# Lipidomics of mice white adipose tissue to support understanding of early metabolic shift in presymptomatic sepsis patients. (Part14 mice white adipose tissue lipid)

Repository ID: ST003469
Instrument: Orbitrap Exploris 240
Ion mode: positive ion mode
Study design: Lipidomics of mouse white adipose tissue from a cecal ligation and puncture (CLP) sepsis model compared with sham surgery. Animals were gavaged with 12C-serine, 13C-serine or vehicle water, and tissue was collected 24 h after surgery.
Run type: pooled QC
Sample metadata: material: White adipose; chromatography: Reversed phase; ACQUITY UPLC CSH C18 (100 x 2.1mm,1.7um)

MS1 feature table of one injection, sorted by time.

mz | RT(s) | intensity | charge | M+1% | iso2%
898.275 | 473 | 6.7e5 | - | - | -
746.570 | 474 | 2.1e6 | - | - | -
720.554 | 475 | 4.2e6 | 1 | 52 | 13
810.601 | 475 | 1.5e6 | - | - | -
1046.202 | 475 | 8.9e5 | - | - | -
1120.277 | 475 | 7.0e5 | - | - | -
768.589 | 476 | 1.1e6 | - | - | -
1165.137 | 477 | 2.9e6 | - | - | -
1223.201 | 477 | 2.6e6 | - | - | -
793.592 | 477 | 1.9e6 | - | - | -
965.297 | 478 | 6.7e6 | - | - | -
1167.135 | 478 | 2.2e6 | - | - | -
893.229 | 478 | 4.8e6 | - | - | -
818.211 | 478 | 4.3e6 | - | - | -
716.523 | 478 | 2.2e6 | - | - | -
939.288 | 479 | 4.3e6 | - | - | -
357.067 | 479 | 3.5e6 | - | - | -
1221.201 | 479 | 3.1e6 | - | - | -
975.281 | 479 | 2.9e6 | 1 | 82 | -
361.026 | 480 | 3.6e6 | - | - | -
1164.137 | 480 | 3.0e6 | - | - | -
227.452 | 480 | 2.5e6 | - | - | -
792.591 | 480 | 2.4e6 | - | - | -
925.427 | 480 | 6.1e6 | 1 | 90 | -
925.080 | 480 | 4.0e6 | - | - | -
227.022 | 480 | 3.7e6 | - | - | -
283.030 | 480 | 2.4e6 | - | - | -
747.170 | 480 | 2.1e6 | - | - | -
225.043 | 481 | 6.3e6 | - | - | -
308.026 | 481 | 4.3e6 | - | - | -
932.216 | 481 | 4.3e6 | 1 | 87 | -
231.321 | 481 | 3.6e6 | - | - | -
248.059 | 481 | 2.5e6 | - | - | -
231.820 | 481 | 1.9e6 | - | - | -
971.312 | 481 | 1.8e6 | - | - | -
231.814 | 481 | 1.5e6 | - | - | -
951.282 | 482 | 7.8e6 | - | - | -
285.010 | 482 | 7.6e6 | - | - | -
445.120 | 482 | 7.2e6 | 1 | 35 | 26
854.249 | 482 | 6.2e6 | - | - | -
